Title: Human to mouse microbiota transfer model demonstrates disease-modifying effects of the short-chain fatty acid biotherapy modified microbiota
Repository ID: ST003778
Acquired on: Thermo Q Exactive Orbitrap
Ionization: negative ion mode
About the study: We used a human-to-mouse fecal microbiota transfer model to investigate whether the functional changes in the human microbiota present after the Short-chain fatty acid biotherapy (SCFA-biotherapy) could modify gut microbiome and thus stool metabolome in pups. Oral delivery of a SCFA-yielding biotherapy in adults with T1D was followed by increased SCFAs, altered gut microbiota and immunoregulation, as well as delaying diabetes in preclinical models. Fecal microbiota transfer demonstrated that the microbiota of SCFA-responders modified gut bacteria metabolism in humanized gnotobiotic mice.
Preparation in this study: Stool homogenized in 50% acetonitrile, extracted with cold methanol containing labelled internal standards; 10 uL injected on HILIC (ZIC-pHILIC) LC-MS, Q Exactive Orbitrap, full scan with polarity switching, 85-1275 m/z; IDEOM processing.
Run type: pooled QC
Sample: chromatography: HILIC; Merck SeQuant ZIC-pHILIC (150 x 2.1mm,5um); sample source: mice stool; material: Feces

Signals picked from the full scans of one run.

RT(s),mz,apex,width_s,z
674,197.0124,1.1e6,17,-
674,179.0822,9.0e5,19,-
674,284.0445,8.7e5,15,-
674,219.0508,8.6e5,31,-
674,167.0018,8.1e5,14,-
674,93.0450,8.1e5,12,-
674,291.0717,6.0e5,16,-
674,178.0729,5.8e5,20,-
674,246.0612,4.6e5,19,-
674,117.0191,4.3e5,27,-
674,401.0740,3.6e5,16,-
674,330.1310,3.3e5,35,-
674,455.0960,2.8e5,16,-
674,243.0614,2.7e5,23,-
674,202.0178,3.0e6,16,1
674,244.0491,1.5e6,15,-
674,421.1345,1.2e6,33,-
674,269.1142,1.1e6,28,-
674,217.1191,6.8e5,15,-
674,199.0611,4.6e5,26,-
674,158.0280,4.4e5,16,-
674,513.1381,3.7e5,19,-
674,160.0502,2.7e5,23,-
675,319.0605,9.8e5,16,-
675,446.1773,9.8e5,16,-
675,165.0766,5.1e5,16,-
675,181.0175,4.7e5,13,-
676,122.9756,9.0e5,16,-
676,153.0191,4.7e5,18,-
676,245.1025,3.1e5,30,-
677,319.0818,1.5e6,19,1
677,350.1203,6.9e5,31,-
677,239.0572,4.7e5,26,-
677,180.0277,3.7e5,24,-
677,152.0353,3.5e5,41,-
677,159.0374,3.1e5,23,-
677,357.2249,2.7e5,24,-
678,449.1289,9.4e5,23,-
678,210.0770,8.2e5,16,-
678,281.1140,7.4e5,25,-
678,333.0952,6.1e5,13,-
678,156.0777,3.3e5,16,-
678,326.1230,2.8e5,21,-
678,196.0283,2.7e5,16,-
679,397.1855,4.3e5,15,-
679,292.0816,4.0e5,29,-
679,364.1234,3.5e5,80,-
679,301.1240,2.7e5,31,-
679,338.0882,2.7e5,26,-
680,189.0879,1.3e6,25,-
680,176.0021,8.3e5,16,-
681,188.0562,7.1e5,24,-
681,177.0766,5.9e5,23,-
681,339.0717,3.1e5,31,-
681,261.0981,3.1e5,35,-
681,422.1366,2.9e5,33,-
682,303.1202,5.1e5,38,-
682,262.0719,3.9e5,18,-
682,168.0664,3.0e5,29,-
683,272.0770,3.0e6,32,1
683,201.0515,1.9e6,14,-
683,154.0572,5.3e5,8,-
683,219.0984,3.9e5,38,-
683,150.0557,3.4e5,16,-
683,292.1663,3.3e5,16,-
684,244.0822,1.0e6,58,-
684,171.0523,2.9e5,12,-
684,399.1767,2.8e5,53,-
685,320.0991,9.3e5,27,1
685,282.0286,8.4e5,15,-
685,214.0828,5.7e5,47,-
685,234.0981,2.8e5,27,-
685,408.1155,6.9e5,17,-
685,329.2190,5.6e5,35,-
685,355.1010,4.7e5,23,-
685,219.0872,4.1e5,40,-
685,193.0174,3.9e5,15,-
685,241.0713,3.2e5,89,-
685,347.0953,2.8e5,23,-
686,300.1205,1.7e6,30,-
687,184.0726,4.1e5,15,-
687,270.1095,3.5e5,20,-
688,284.1252,3.6e5,38,-
689,172.0978,2.5e6,37,1
689,389.1723,8.1e5,18,1
689,185.0930,7.0e5,22,-
689,273.1334,5.3e5,13,-
689,187.0246,4.4e5,29,-
689,85.0293,2.8e5,79,-
689,178.0619,2.7e5,16,-
690,292.0493,1.2e6,16,-
690,209.0123,9.0e5,27,-
690,325.1529,5.5e5,28,-
690,432.1495,4.2e5,69,-
690,275.1251,3.6e5,47,-
690,349.1135,3.1e5,19,-
690,378.1394,2.8e5,49,-
691,232.0824,1.3e6,48,-
691,172.0614,1.2e6,18,-
691,373.2081,2.9e5,22,-
